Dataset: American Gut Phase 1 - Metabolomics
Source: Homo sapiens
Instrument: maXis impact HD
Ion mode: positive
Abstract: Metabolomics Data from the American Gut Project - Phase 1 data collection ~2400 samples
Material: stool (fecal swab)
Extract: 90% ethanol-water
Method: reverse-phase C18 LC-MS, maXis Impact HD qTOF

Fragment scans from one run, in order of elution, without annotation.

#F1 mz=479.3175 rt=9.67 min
pic 87.0447 / 10
pic 90.0634 / 6
pic 98.9848 / 100
pic 107.9626 / 8
pic 124.9355 / 12
pic 137.0078 / 8
pic 226.9555 / 10
pic 242.2507 / 7
pic 268.1823 / 20
pic 307.2601 / 9
pic 309.1696 / 9
pic 311.1190 / 10
pic 322.2435 / 7
pic 360.0276 / 8
pic 391.2375 / 13
pic 399.2097 / 10
pic 416.9792 / 8
pic 422.3258 / 9
pic 435.3657 / 14
pic 436.4035 / 11
pic 436.9782 / 10
pic 477.2865 / 7

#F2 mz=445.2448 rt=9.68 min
pic 85.1032 / 5
pic 101.0933 / 5
pic 183.0626 / 4
pic 187.0349 / 7
pic 216.9254 / 5
pic 238.8293 / 5
pic 243.1833 / 6
pic 245.0984 / 4
pic 274.9543 / 6
pic 341.2165 / 6
pic 362.9837 / 3
pic 386.2147 / 5
pic 399.2365 / 8
pic 400.2459 / 5
pic 411.3037 / 5
pic 442.4002 / 3
pic 443.2838 / 5
pic 443.3308 / 18
pic 445.2415 / 100

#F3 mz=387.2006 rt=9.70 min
pic 133.1010 / 7
pic 150.1318 / 7
pic 161.0972 / 4
pic 178.0781 / 6
pic 201.1193 / 6
pic 256.1050 / 5
pic 314.8116 / 6
pic 341.2005 / 19
pic 342.1992 / 9
pic 383.0354 / 4
pic 385.1068 / 5
pic 385.2550 / 37
pic 385.2892 / 8
pic 387.1962 / 100

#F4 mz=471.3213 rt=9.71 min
pic 85.1004 / 50
pic 91.0529 / 52
pic 162.0830 / 44
pic 162.9055 / 67
pic 172.9788 / 48
pic 198.0789 / 50
pic 233.1889 / 48
pic 242.2901 / 42
pic 289.1827 / 44
pic 306.8269 / 42
pic 342.7719 / 60
pic 354.1561 / 48
pic 361.1974 / 65
pic 361.2906 / 98
pic 368.9834 / 58
pic 412.0361 / 56
pic 424.9564 / 58
pic 427.3128 / 52
pic 430.9730 / 100
pic 443.0352 / 56
pic 468.3159 / 48
pic 469.4109 / 46

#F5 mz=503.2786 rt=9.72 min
pic 80.9487 / 5
pic 89.0468 / 4
pic 164.9010 / 3
pic 213.1500 / 4
pic 223.2083 / 4
pic 312.9700 / 3
pic 321.1281 / 4
pic 327.1377 / 4
pic 333.1059 / 3
pic 367.2127 / 4
pic 379.0350 / 7
pic 385.3009 / 3
pic 389.3060 / 5
pic 399.2376 / 7
pic 415.1958 / 4
pic 416.2265 / 3
pic 457.2778 / 22
pic 459.2885 / 5
pic 467.9368 / 5
pic 501.3065 / 4
pic 501.3528 / 7
pic 503.2838 / 100

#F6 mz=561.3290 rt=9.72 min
pic 87.0415 / 4
pic 115.0737 / 4
pic 124.0860 / 6
pic 134.0356 / 4
pic 261.0110 / 4
pic 282.2790 / 17
pic 310.3154 / 17
pic 327.3372 / 7
pic 361.1551 / 4
pic 473.2747 / 4
pic 489.2698 / 4
pic 495.2077 / 4
pic 502.2108 / 4
pic 515.3207 / 9
pic 516.3328 / 4
pic 558.3910 / 4
pic 559.1230 / 5
pic 559.1749 / 4
pic 559.3021 / 5
pic 559.3845 / 100
pic 559.5131 / 32
pic 561.3245 / 78

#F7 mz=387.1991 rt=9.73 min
pic 80.9460 / 4
pic 175.0966 / 4
pic 221.1248 / 4
pic 223.1474 / 5
pic 269.2195 / 7
pic 298.3474 / 4
pic 341.1978 / 13
pic 342.1920 / 3
pic 342.9566 / 5
pic 385.2557 / 21
pic 385.2993 / 17
pic 385.3401 / 5
pic 387.1992 / 100

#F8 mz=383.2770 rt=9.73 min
pic 87.0440 / 12
pic 141.1324 / 6
pic 168.0786 / 7
pic 203.1425 / 15
pic 204.1270 / 10
pic 253.7805 / 9
pic 254.9823 / 8
pic 337.1986 / 6
pic 338.3346 / 11
pic 339.3419 / 17
pic 366.3371 / 5
pic 381.0884 / 5
pic 383.2788 / 100

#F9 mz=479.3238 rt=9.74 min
pic 82.9428 / 6
pic 87.0422 / 8
pic 98.9837 / 26
pic 116.9930 / 4
pic 124.9351 / 4
pic 147.0049 / 5
pic 177.1163 / 6
pic 266.8841 / 4
pic 283.1755 / 7
pic 286.1886 / 4
pic 311.1360 / 5
pic 315.1864 / 4
pic 346.2352 / 4
pic 351.1333 / 5
pic 367.8097 / 5
pic 396.9539 / 4
pic 430.2939 / 4
pic 435.3547 / 15
pic 447.2766 / 6
pic 477.2522 / 4
pic 477.4035 / 4
pic 479.3250 / 100

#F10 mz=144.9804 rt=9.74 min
pic 121.9667 / 100
pic 123.9617 / 5
pic 131.9594 / 51
pic 144.9839 / 54

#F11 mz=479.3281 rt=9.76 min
pic 98.9618 / 15
pic 98.9827 / 100
pic 124.9341 / 17
pic 138.0518 / 14
pic 170.1072 / 16
pic 171.9650 / 14
pic 227.2021 / 11
pic 267.1653 / 11
pic 268.1713 / 11
pic 309.0629 / 13
pic 309.0928 / 19
pic 311.1327 / 13
pic 359.0385 / 12
pic 359.1278 / 16
pic 411.1842 / 11
pic 415.2097 / 13
pic 416.2826 / 11
pic 433.1726 / 11
pic 437.4232 / 12
pic 476.2922 / 20
pic 477.2903 / 17
pic 477.3247 / 11

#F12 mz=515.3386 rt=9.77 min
pic 133.0774 / 60
pic 134.0880 / 57
pic 138.1350 / 54
pic 176.9670 / 66
pic 210.0538 / 71
pic 256.2638 / 94
pic 265.1229 / 69
pic 290.8229 / 66
pic 296.0220 / 57
pic 300.2921 / 51
pic 337.1589 / 66
pic 350.9603 / 89
pic 411.2739 / 69
pic 451.0029 / 57
pic 468.3726 / 71
pic 470.3173 / 54
pic 499.3501 / 71
pic 511.8811 / 57
pic 512.5101 / 66
pic 513.2481 / 54
pic 513.3176 / 86
pic 513.3665 / 100

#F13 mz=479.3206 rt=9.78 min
pic 98.9820 / 27
pic 113.1292 / 5
pic 116.9936 / 9
pic 121.1009 / 4
pic 124.9367 / 9
pic 158.9328 / 4
pic 158.9736 / 5
pic 160.9066 / 5
pic 177.1681 / 3
pic 184.8869 / 4
pic 257.1562 / 4
pic 268.1806 / 4
pic 305.2191 / 6
pic 311.0718 / 5
pic 311.1355 / 14
pic 344.7550 / 4
pic 381.3259 / 4
pic 400.9922 / 5
pic 422.2023 / 4
pic 435.3559 / 10
pic 476.4146 / 4
pic 479.3190 / 100

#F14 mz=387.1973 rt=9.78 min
pic 80.9506 / 4
pic 113.0960 / 5
pic 123.1203 / 5
pic 283.1537 / 4
pic 339.3463 / 3
pic 341.1957 / 12
pic 371.2296 / 4
pic 385.2537 / 36
pic 385.2938 / 9
pic 387.1973 / 100

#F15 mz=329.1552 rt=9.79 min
pic 86.0964 / 8
pic 90.9751 / 5
pic 139.1467 / 6
pic 158.9599 / 6
pic 161.0124 / 5
pic 165.1181 / 4
pic 180.9222 / 5
pic 191.1401 / 7
pic 207.1192 / 6
pic 237.9402 / 5
pic 270.1076 / 4
pic 282.2601 / 9
pic 283.2759 / 5
pic 286.9911 / 6
pic 295.0945 / 4
pic 327.1104 / 8
pic 327.2061 / 4
pic 327.3854 / 15
pic 329.1568 / 100

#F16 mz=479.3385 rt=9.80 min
pic 80.9481 / 14
pic 87.0440 / 28
pic 98.9844 / 100
pic 116.9954 / 16
pic 124.9344 / 15
pic 133.0853 / 13
pic 177.0138 / 18
pic 228.2089 / 12
pic 267.1672 / 33
pic 269.0453 / 15
pic 283.1688 / 11
pic 299.3033 / 12
pic 311.1473 / 15
pic 311.9833 / 10
pic 340.9432 / 10
pic 347.1927 / 13
pic 362.1915 / 14
pic 377.3229 / 12
pic 405.8391 / 11
pic 411.1102 / 14
pic 435.3530 / 23
pic 438.9674 / 13

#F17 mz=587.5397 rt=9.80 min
pic 154.0909 / 6
pic 226.0497 / 5
pic 251.0080 / 7
pic 253.0937 / 6
pic 282.2780 / 5
pic 294.9680 / 5
pic 327.1895 / 9
pic 422.8884 / 5
pic 423.1863 / 7
pic 462.2671 / 7
pic 479.3114 / 6
pic 513.2874 / 6
pic 520.2775 / 5
pic 524.5103 / 5
pic 532.8403 / 5
pic 565.8749 / 7
pic 584.3741 / 6
pic 584.7233 / 11
pic 585.0758 / 7
pic 585.4180 / 8
pic 585.4601 / 7
pic 587.5478 / 100

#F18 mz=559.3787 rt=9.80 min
pic 81.0012 / 7
pic 87.0285 / 6
pic 124.0861 / 11
pic 157.1209 / 8
pic 167.0605 / 6
pic 190.8964 / 10
pic 204.1343 / 5
pic 206.1121 / 6
pic 222.9787 / 11
pic 238.1470 / 6
pic 267.1722 / 6
pic 301.0769 / 9
pic 457.2773 / 6
pic 469.3043 / 6
pic 502.3924 / 6
pic 514.2233 / 7
pic 515.3240 / 14
pic 556.3762 / 13
pic 557.0400 / 6
pic 557.1488 / 6
pic 557.4012 / 6
pic 559.3795 / 100

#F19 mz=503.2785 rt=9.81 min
pic 89.0588 / 35
pic 95.0480 / 28
pic 206.1362 / 24
pic 207.0605 / 43
pic 258.8184 / 29
pic 322.0908 / 44
pic 357.2652 / 33
pic 361.8313 / 33
pic 436.9720 / 25
pic 457.2183 / 38
pic 457.2825 / 97
pic 495.8390 / 35
pic 501.0208 / 25
pic 501.3394 / 100
pic 501.4081 / 25
pic 501.4454 / 43

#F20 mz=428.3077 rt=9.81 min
pic 89.0734 / 23
pic 90.9758 / 22
pic 109.0958 / 15
pic 158.9608 / 19
pic 194.9951 / 19
pic 197.0683 / 15
pic 214.8202 / 21
pic 217.1208 / 19
pic 222.9813 / 15
pic 303.1519 / 16
pic 306.2112 / 20
pic 322.0903 / 13
pic 334.0410 / 18
pic 425.3038 / 15
pic 425.3494 / 12
pic 428.3083 / 100

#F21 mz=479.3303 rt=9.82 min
pic 98.9827 / 100
pic 106.9634 / 12
pic 133.0857 / 12
pic 155.0619 / 10
pic 172.0093 / 14
pic 207.0672 / 10
pic 223.0607 / 17
pic 250.9438 / 10
pic 267.1694 / 12
pic 273.0815 / 10
pic 293.2839 / 9
pic 311.3020 / 12
pic 312.3279 / 10
pic 320.9500 / 11
pic 342.1914 / 9
pic 413.1173 / 14
pic 416.8080 / 8
pic 435.3459 / 9
pic 436.3748 / 10
pic 436.6586 / 8
pic 438.9812 / 9
pic 441.0399 / 9

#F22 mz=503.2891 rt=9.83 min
pic 146.1110 / 4
pic 200.0948 / 8
pic 275.1130 / 5
pic 306.2440 / 3
pic 332.2159 / 3
pic 340.9922 / 7
pic 351.9028 / 3
pic 353.9757 / 5
pic 370.3427 / 7
pic 386.9228 / 4
pic 399.2178 / 4
pic 434.7116 / 4
pic 453.1805 / 3
pic 457.2286 / 3
pic 457.2760 / 15
pic 458.3487 / 5
pic 501.3227 / 10
pic 501.3611 / 14
pic 501.4324 / 6
pic 503.2823 / 100

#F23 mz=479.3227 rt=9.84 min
pic 98.9814 / 13
pic 124.9385 / 8
pic 141.0694 / 3
pic 203.0501 / 4
pic 227.1990 / 4
pic 239.0428 / 3
pic 250.7221 / 5
pic 268.1732 / 5
pic 299.1967 / 4
pic 311.1316 / 3
pic 340.9565 / 5
pic 355.2363 / 4
pic 361.0327 / 5
pic 403.2942 / 7
pic 411.3581 / 4
pic 419.2554 / 5
pic 435.3512 / 3
pic 440.9963 / 6
pic 462.2624 / 3
pic 476.8560 / 4
pic 477.2199 / 5
pic 479.3234 / 100

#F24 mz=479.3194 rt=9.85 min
pic 98.9830 / 17
pic 123.0109 / 3
pic 124.9360 / 13
pic 148.9358 / 3
pic 243.1204 / 4
pic 261.9586 / 4
pic 267.1717 / 8
pic 285.1773 / 4
pic 304.9669 / 4
pic 311.1328 / 23
pic 372.7861 / 3
pic 410.9458 / 3
pic 417.2384 / 5
pic 419.2811 / 3
pic 420.6507 / 4
pic 435.3461 / 3
pic 444.2794 / 4
pic 465.3807 / 3
pic 466.3470 / 3
pic 476.0231 / 3
pic 477.2917 / 8
pic 479.3244 / 100

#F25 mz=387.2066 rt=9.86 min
pic 87.0432 / 15
pic 114.0779 / 12
pic 133.0915 / 17
pic 178.1243 / 16
pic 243.0896 / 18
pic 267.0953 / 10
pic 268.9971 / 14
pic 319.0002 / 13
pic 329.1627 / 10
pic 341.1868 / 17
pic 365.0154 / 11
pic 371.2332 / 10
pic 385.2037 / 18
pic 385.2568 / 100

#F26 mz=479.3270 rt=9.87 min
pic 98.9838 / 19
pic 113.1317 / 5
pic 124.9345 / 13
pic 142.9515 / 12
pic 174.9950 / 5
pic 223.0694 / 4
pic 251.0067 / 5
pic 267.1779 / 3
pic 311.1379 / 7
pic 312.1461 / 5
pic 313.0958 / 5
pic 313.6885 / 5
pic 344.8195 / 3
pic 378.2209 / 5
pic 434.9644 / 4
pic 460.9601 / 4
pic 465.3633 / 5
pic 477.1325 / 5
pic 477.2149 / 8
pic 477.3387 / 4
pic 479.3266 / 100

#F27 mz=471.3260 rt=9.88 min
pic 80.9479 / 3
pic 98.9832 / 6
pic 99.0361 / 6
pic 135.0926 / 3
pic 148.0560 / 5
pic 177.1136 / 4
pic 183.1081 / 5
pic 233.1294 / 5
pic 249.1238 / 4
pic 303.9597 / 3
pic 353.2758 / 3
pic 363.1726 / 4
pic 386.9747 / 3
pic 406.3396 / 3
pic 423.1984 / 3
pic 429.3176 / 3
pic 452.4031 / 3
pic 468.3300 / 4
pic 469.2338 / 4
pic 469.2747 / 5
pic 471.3319 / 100

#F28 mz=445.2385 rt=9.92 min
pic 87.0428 / 4
pic 89.0577 / 3
pic 162.9034 / 10
pic 168.0753 / 4
pic 190.8965 / 7
pic 227.0718 / 6
pic 233.1832 / 6
pic 275.0667 / 6
pic 282.1049 / 5
pic 299.1538 / 4
pic 305.0266 / 5
pic 305.9752 / 5
pic 352.2218 / 5
pic 383.1229 / 4
pic 383.2690 / 5
pic 399.2347 / 10
pic 399.2708 / 6
pic 401.2654 / 5
pic 443.1652 / 6
pic 443.2816 / 15
pic 443.3323 / 30
pic 445.2398 / 100

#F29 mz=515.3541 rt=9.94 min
pic 84.0434 / 5
pic 90.9762 / 12
pic 119.0846 / 5
pic 188.0697 / 9
pic 202.9859 / 5
pic 217.1909 / 4
pic 227.2006 / 5
pic 229.1866 / 5
pic 256.2651 / 10
pic 345.0627 / 6
pic 346.2300 / 5
pic 378.2903 / 6
pic 411.2769 / 4
pic 411.2994 / 5
pic 469.3216 / 4
pic 471.3925 / 5
pic 473.2317 / 4
pic 475.8188 / 8
pic 490.8021 / 5
pic 512.3923 / 7
pic 512.5120 / 8
pic 515.3502 / 100

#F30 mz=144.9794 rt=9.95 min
pic 121.9656 / 100
pic 131.9630 / 17
pic 144.9803 / 19

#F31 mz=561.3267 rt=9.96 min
pic 81.0678 / 4
pic 158.9616 / 4
pic 181.0816 / 4
pic 237.1132 / 5
pic 260.9857 / 3
pic 271.1529 / 3
pic 275.0615 / 3
pic 281.3050 / 4
pic 296.1468 / 4
pic 310.3091 / 10
pic 359.2057 / 4
pic 363.2873 / 5
pic 383.2591 / 3
pic 492.9042 / 4
pic 515.3251 / 13
pic 516.3220 / 6
pic 558.3338 / 5
pic 558.4010 / 6
pic 559.2441 / 4
pic 559.3821 / 82
pic 559.5184 / 50
pic 561.3281 / 100

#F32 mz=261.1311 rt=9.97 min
pic 90.9740 / 12
pic 238.8838 / 5
pic 244.1550 / 5
pic 261.1313 / 100

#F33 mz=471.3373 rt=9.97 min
pic 80.9477 / 26
pic 173.0203 / 39
pic 201.0378 / 20
pic 217.1063 / 23
pic 218.9346 / 29
pic 282.2761 / 45
pic 289.9438 / 29
pic 302.9099 / 29
pic 355.7436 / 30
pic 387.6852 / 47
pic 422.9745 / 34
pic 429.0123 / 24
pic 443.2274 / 32
pic 468.3777 / 28
pic 468.5409 / 23
pic 469.2012 / 28
pic 469.3181 / 100

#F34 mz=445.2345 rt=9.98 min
pic 99.0771 / 22
pic 119.9558 / 28
pic 138.9810 / 16
pic 168.0804 / 23
pic 206.8851 / 16
pic 221.1579 / 24
pic 225.0755 / 20
pic 236.0566 / 21
pic 341.1913 / 60
pic 359.0302 / 17
pic 374.1209 / 21
pic 377.9386 / 14
pic 378.9999 / 27
pic 399.2443 / 71
pic 400.2335 / 35
pic 441.3048 / 14
pic 443.2983 / 100
pic 443.3268 / 93

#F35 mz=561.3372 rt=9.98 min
pic 90.9755 / 8
pic 121.1016 / 6
pic 196.0953 / 7
pic 215.0796 / 5
pic 218.0781 / 6
pic 277.0709 / 6
pic 299.2921 / 5
pic 310.3054 / 9
pic 415.2330 / 5
pic 436.9875 / 5
pic 439.8317 / 7
pic 457.2783 / 5
pic 495.0514 / 6
pic 499.9587 / 5
pic 515.3205 / 19
pic 516.3295 / 12
pic 536.8771 / 8
pic 557.4033 / 5
pic 558.9849 / 5
pic 559.3785 / 100
pic 559.5258 / 57
pic 559.7142 / 5

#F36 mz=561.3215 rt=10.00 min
pic 80.9493 / 4
pic 88.0447 / 4
pic 124.0806 / 5
pic 158.9596 / 7
pic 188.1062 / 5
pic 203.1044 / 4
pic 282.2935 / 5
pic 310.3085 / 9
pic 334.9700 / 4
pic 386.0569 / 4
pic 503.3110 / 4
pic 515.3247 / 7
pic 516.3220 / 4
pic 525.1824 / 5
pic 537.3679 / 6
pic 558.3784 / 6
pic 559.2285 / 4
pic 559.3124 / 14
pic 559.3852 / 80
pic 559.4722 / 8
pic 559.5166 / 44
pic 561.3259 / 100

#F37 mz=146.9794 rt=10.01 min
pic 104.0450 / 7
pic 122.9697 / 9
pic 123.9641 / 100
pic 125.9647 / 3
pic 133.9595 / 17
pic 146.9793 / 28

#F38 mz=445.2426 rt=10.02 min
pic 206.8927 / 3
pic 213.0851 / 2
pic 341.1925 / 5
pic 342.7743 / 2
pic 343.1031 / 3
pic 359.1650 / 3
pic 384.9382 / 3
pic 385.2673 / 3
pic 399.2364 / 7
pic 443.2944 / 32
pic 443.3357 / 25
pic 445.2397 / 100

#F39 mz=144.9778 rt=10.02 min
pic 121.9651 / 100
pic 122.9685 / 3
pic 123.0484 / 4
pic 130.0312 / 5
pic 131.9605 / 17
pic 133.9629 / 2

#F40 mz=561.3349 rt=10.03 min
pic 175.1309 / 6
pic 209.1026 / 10
pic 223.1329 / 5
pic 281.2336 / 6
pic 281.2790 / 7
pic 282.2784 / 21
pic 310.3127 / 12
pic 327.3410 / 6
pic 365.1969 / 7
pic 367.1297 / 5
pic 469.3356 / 6
pic 479.3330 / 7
pic 515.3265 / 18
pic 517.3879 / 6
pic 528.3129 / 7
pic 532.0587 / 8
pic 559.0832 / 6
pic 559.1275 / 8
pic 559.3222 / 11
pic 559.3815 / 100
pic 559.4670 / 9
pic 559.5170 / 78

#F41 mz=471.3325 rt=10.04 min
pic 80.9517 / 5
pic 133.0878 / 4
pic 147.1112 / 5
pic 195.0961 / 4
pic 203.0278 / 5
pic 212.2384 / 4
pic 228.9162 / 5
pic 281.1507 / 5
pic 348.1158 / 4
pic 350.1774 / 4
pic 404.3059 / 6
pic 427.2602 / 3
pic 427.3062 / 3
pic 428.2908 / 7
pic 430.9996 / 6
pic 457.7741 / 9
pic 469.2427 / 3
pic 469.3071 / 3
pic 469.3482 / 3
pic 469.3952 / 6
pic 471.3305 / 100

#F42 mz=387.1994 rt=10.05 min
pic 119.0900 / 4
pic 168.0696 / 4
pic 200.0608 / 5
pic 209.2660 / 5
pic 216.9202 / 9
pic 219.1108 / 6
pic 225.0336 / 5
pic 273.1412 / 4
pic 295.1855 / 4
pic 304.9916 / 4
pic 341.2006 / 7
pic 346.9720 / 4
pic 385.2561 / 21
pic 385.4091 / 4
pic 387.1999 / 100

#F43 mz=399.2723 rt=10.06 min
pic 82.9448 / 7
pic 86.0919 / 6
pic 232.8894 / 6
pic 252.1204 / 6
pic 280.2238 / 8
pic 298.1313 / 6
pic 353.2308 / 7
pic 396.0822 / 8
pic 397.4612 / 5
pic 399.2701 / 100

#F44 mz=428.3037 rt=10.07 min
pic 90.9762 / 25
pic 190.9698 / 16
pic 295.0658 / 11
pic 303.0908 / 13
pic 311.2967 / 18
pic 367.1790 / 24
pic 371.1130 / 10
pic 374.2056 / 10
pic 380.3090 / 17
pic 386.9635 / 11
pic 386.9906 / 14
pic 426.1512 / 12
pic 426.2550 / 14
pic 428.3083 / 100

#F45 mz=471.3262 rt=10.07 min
pic 119.0826 / 3
pic 145.1028 / 6
pic 151.0984 / 4
pic 175.1301 / 3
pic 207.1492 / 4
pic 209.0793 / 4
pic 211.1162 / 5
pic 213.1779 / 3
pic 214.2555 / 4
pic 218.0888 / 4
pic 222.9721 / 6
pic 230.2572 / 6
pic 247.0898 / 4
pic 305.1325 / 3
pic 338.9803 / 4
pic 348.1728 / 5
pic 377.1772 / 4
pic 404.9746 / 5
pic 413.2359 / 3
pic 431.9518 / 4
pic 469.3018 / 3
pic 471.3292 / 100

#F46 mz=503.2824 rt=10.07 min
pic 87.0448 / 3
pic 148.0534 / 6
pic 175.9551 / 4
pic 179.0464 / 3
pic 195.0633 / 4
pic 201.1487 / 3
pic 216.9211 / 3
pic 266.0209 / 4
pic 287.2256 / 3
pic 297.1630 / 4
pic 314.8633 / 3
pic 329.1397 / 4
pic 335.2167 / 5
pic 400.2267 / 2
pic 448.1448 / 3
pic 457.2722 / 4
pic 483.3203 / 3
pic 500.3640 / 4
pic 501.3315 / 6
pic 501.3718 / 12
pic 501.5064 / 2
pic 503.2824 / 100

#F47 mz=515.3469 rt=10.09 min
pic 89.0567 / 6
pic 95.0822 / 5
pic 176.9611 / 4
pic 180.0643 / 4
pic 206.8990 / 4
pic 222.2370 / 5
pic 256.2521 / 5
pic 322.9752 / 5
pic 328.2092 / 5
pic 345.3210 / 5
pic 347.2472 / 4
pic 369.2286 / 4
pic 427.2650 / 5
pic 467.3782 / 4
pic 467.8993 / 4
pic 469.3047 / 8
pic 477.1342 / 4
pic 512.4899 / 6
pic 512.5221 / 5
pic 513.4028 / 11
pic 513.5115 / 4
pic 515.3503 / 100

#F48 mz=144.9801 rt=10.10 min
pic 121.9328 / 3
pic 121.9647 / 100
pic 122.9646 / 4
pic 123.9633 / 4
pic 131.9627 / 15
pic 144.9805 / 29

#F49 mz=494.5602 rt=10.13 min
pic 98.9881 / 60
pic 117.0906 / 38
pic 135.1175 / 58
pic 145.0871 / 40
pic 155.0645 / 38
pic 158.9668 / 60
pic 215.1039 / 64
pic 230.2489 / 40
pic 258.8922 / 69
pic 263.0943 / 45
pic 267.0159 / 36
pic 270.1941 / 36
pic 319.2095 / 55
pic 324.8716 / 40
pic 326.8884 / 100
pic 352.0492 / 45
pic 375.2019 / 47
pic 376.2256 / 47
pic 378.8194 / 36
pic 437.2397 / 42
pic 484.5507 / 56
pic 492.4511 / 49

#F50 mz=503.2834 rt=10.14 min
pic 80.9489 / 6
pic 87.0479 / 3
pic 89.0567 / 6
pic 133.0866 / 4
pic 218.9209 / 3
pic 272.9552 / 3
pic 305.2495 / 5
pic 332.9661 / 4
pic 336.0907 / 3
pic 341.1794 / 4
pic 353.2549 / 5
pic 361.2386 / 4
pic 385.2553 / 3
pic 399.2380 / 4
pic 418.9615 / 7
pic 457.2710 / 8
pic 485.3328 / 4
pic 500.3589 / 3
pic 501.2938 / 7
pic 501.3434 / 23
pic 501.4019 / 9
pic 503.2808 / 100

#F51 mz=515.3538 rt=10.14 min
pic 190.9017 / 5
pic 203.1769 / 4
pic 217.1976 / 5
pic 226.9548 / 5
pic 237.8733 / 5
pic 242.2866 / 6
pic 277.0996 / 6
pic 289.0954 / 4
pic 300.9686 / 4
pic 311.1288 / 4
pic 352.9686 / 5
pic 411.2742 / 4
pic 444.9877 / 5
pic 449.0110 / 6
pic 457.3309 / 6
pic 469.3134 / 4
pic 499.5608 / 4
pic 512.4951 / 13
pic 512.9317 / 4
pic 513.3369 / 4
pic 513.4074 / 7
pic 515.3571 / 100

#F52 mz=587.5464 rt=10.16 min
pic 80.9440 / 5
pic 157.1281 / 6
pic 190.9006 / 5
pic 276.8690 / 7
pic 299.1834 / 6
pic 403.2191 / 6
pic 419.9819 / 6
pic 438.0070 / 5
pic 447.1963 / 6
pic 460.9899 / 5
pic 486.3131 / 5
pic 509.2550 / 5
pic 516.9703 / 5
pic 518.1855 / 9
pic 521.2202 / 5
pic 523.4684 / 9
pic 547.0234 / 8
pic 583.4119 / 6
pic 585.3123 / 5
pic 585.4149 / 13
pic 585.9028 / 11
pic 587.5477 / 100

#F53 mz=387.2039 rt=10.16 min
pic 80.9455 / 6
pic 220.8732 / 8
pic 228.9488 / 8
pic 240.1237 / 5
pic 256.2589 / 5
pic 304.9871 / 7
pic 321.1495 / 7
pic 339.3425 / 6
pic 341.2039 / 14
pic 346.9979 / 6
pic 385.2522 / 38
pic 385.2946 / 31
pic 387.1987 / 100

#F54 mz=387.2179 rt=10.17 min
pic 151.0055 / 12
pic 184.8882 / 14
pic 256.2979 / 16
pic 283.1474 / 13
pic 296.1906 / 13
pic 335.9099 / 14
pic 341.1993 / 64
pic 342.2044 / 13
pic 383.9868 / 14
pic 385.2218 / 29
pic 385.2586 / 100
pic 385.2978 / 45
pic 385.4582 / 12

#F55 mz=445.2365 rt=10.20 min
pic 140.0699 / 5
pic 198.8215 / 3
pic 199.1317 / 6
pic 205.1071 / 4
pic 265.0109 / 4
pic 276.9496 / 3
pic 307.0635 / 4
pic 309.0150 / 4
pic 341.1917 / 7
pic 342.2033 / 6
pic 398.2590 / 3
pic 399.2339 / 14
pic 437.3955 / 2
pic 443.3038 / 23
pic 445.2398 / 100

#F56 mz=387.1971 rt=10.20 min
pic 80.9472 / 3
pic 136.0068 / 4
pic 183.1959 / 4
pic 184.8873 / 4
pic 250.9654 / 4
pic 268.2165 / 5
pic 283.0973 / 7
pic 294.2741 / 4
pic 295.1891 / 4
pic 319.9737 / 4
pic 320.8965 / 3
pic 328.1849 / 3
pic 341.1905 / 17
pic 371.2332 / 4
pic 385.2614 / 37
pic 387.1979 / 100

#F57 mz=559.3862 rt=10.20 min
pic 80.9487 / 5
pic 87.0428 / 7
pic 88.0470 / 5
pic 162.0467 / 4
pic 179.0898 / 5
pic 222.9745 / 4
pic 244.2856 / 3
pic 282.2695 / 3
pic 312.2940 / 4
pic 319.2065 / 4
pic 336.9831 / 4
pic 357.1228 / 4
pic 358.1885 / 4
pic 391.9465 / 4
pic 469.3173 / 4
pic 489.9630 / 3
pic 513.3253 / 4
pic 515.3185 / 7
pic 531.3749 / 6
pic 537.8566 / 4
pic 557.3879 / 4
pic 559.3815 / 100

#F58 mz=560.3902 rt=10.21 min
pic 180.2306 / 24
pic 190.9777 / 27
pic 208.9120 / 38
pic 222.9892 / 27
pic 230.9846 / 24
pic 240.7335 / 23
pic 242.2852 / 27
pic 255.0223 / 28
pic 300.9325 / 29
pic 372.9463 / 25
pic 412.3369 / 31
pic 455.4014 / 28
pic 457.2781 / 34
pic 457.3463 / 25
pic 505.3016 / 23
pic 515.3229 / 100
pic 516.4677 / 27
pic 523.0367 / 26
pic 545.0303 / 24
pic 545.7083 / 24
pic 555.6840 / 25
pic 558.3843 / 36

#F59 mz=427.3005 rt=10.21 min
pic 90.9738 / 6
pic 140.0656 / 3
pic 195.0627 / 4
pic 217.1490 / 5
pic 259.0975 / 7
pic 288.9591 / 3
pic 300.1461 / 4
pic 378.3326 / 3
pic 381.1692 / 4
pic 386.9916 / 4
pic 399.2538 / 3
pic 403.2290 / 3
pic 423.9785 / 3
pic 425.1423 / 4
pic 425.2225 / 6
pic 425.3144 / 5
pic 427.3041 / 100

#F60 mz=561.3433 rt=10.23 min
pic 132.9880 / 5
pic 158.9662 / 5
pic 227.0901 / 4
pic 282.2882 / 6
pic 310.3054 / 10
pic 322.1522 / 5
pic 327.3324 / 4
pic 329.1963 / 4
pic 349.2660 / 4
pic 402.2018 / 4
pic 457.2783 / 7
pic 458.2828 / 4
pic 505.2780 / 5
pic 515.3173 / 11
pic 522.1837 / 4
pic 524.3858 / 4
pic 558.4103 / 6
pic 559.2102 / 5
pic 559.2557 / 4
pic 559.3005 / 4
pic 559.3845 / 100
pic 559.5178 / 45

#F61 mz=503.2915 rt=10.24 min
pic 168.0664 / 24
pic 178.9061 / 35
pic 226.0404 / 29
pic 241.1461 / 32
pic 313.1920 / 22
pic 335.1020 / 27
pic 337.2266 / 24
pic 341.1971 / 38
pic 347.3430 / 27
pic 367.2446 / 19
pic 385.8141 / 26
pic 415.2289 / 26
pic 419.0069 / 39
pic 424.1506 / 33
pic 437.2159 / 39
pic 446.9759 / 29
pic 457.2847 / 98
pic 458.2668 / 22
pic 500.3156 / 20
pic 500.3547 / 26
pic 501.3087 / 100
pic 501.3408 / 65

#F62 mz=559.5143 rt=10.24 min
pic 80.9457 / 9
pic 87.0450 / 18
pic 171.1365 / 7
pic 190.9715 / 7
pic 243.2924 / 6
pic 244.1746 / 8
pic 271.0261 / 9
pic 286.2150 / 7
pic 305.2997 / 9
pic 318.9179 / 8
pic 328.8883 / 9
pic 409.2659 / 7
pic 419.2886 / 7
pic 467.8639 / 8
pic 515.3212 / 28
pic 516.3157 / 18
pic 531.0028 / 9
pic 531.3179 / 9
pic 556.3742 / 10
pic 557.3746 / 14
pic 557.5259 / 8
pic 559.5173 / 100

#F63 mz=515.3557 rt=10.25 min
pic 182.9010 / 4
pic 186.1263 / 4
pic 190.9053 / 5
pic 253.0984 / 5
pic 283.2671 / 9
pic 313.0138 / 3
pic 313.0503 / 3
pic 318.7228 / 4
pic 345.1701 / 4
pic 365.8982 / 4
pic 367.6728 / 5
pic 369.1107 / 4
pic 397.2533 / 7
pic 439.5108 / 6
pic 452.2370 / 4
pic 457.3385 / 4
pic 468.3612 / 4
pic 469.3131 / 3
pic 470.3109 / 4
pic 512.5068 / 9
pic 513.3328 / 9
pic 515.3522 / 100
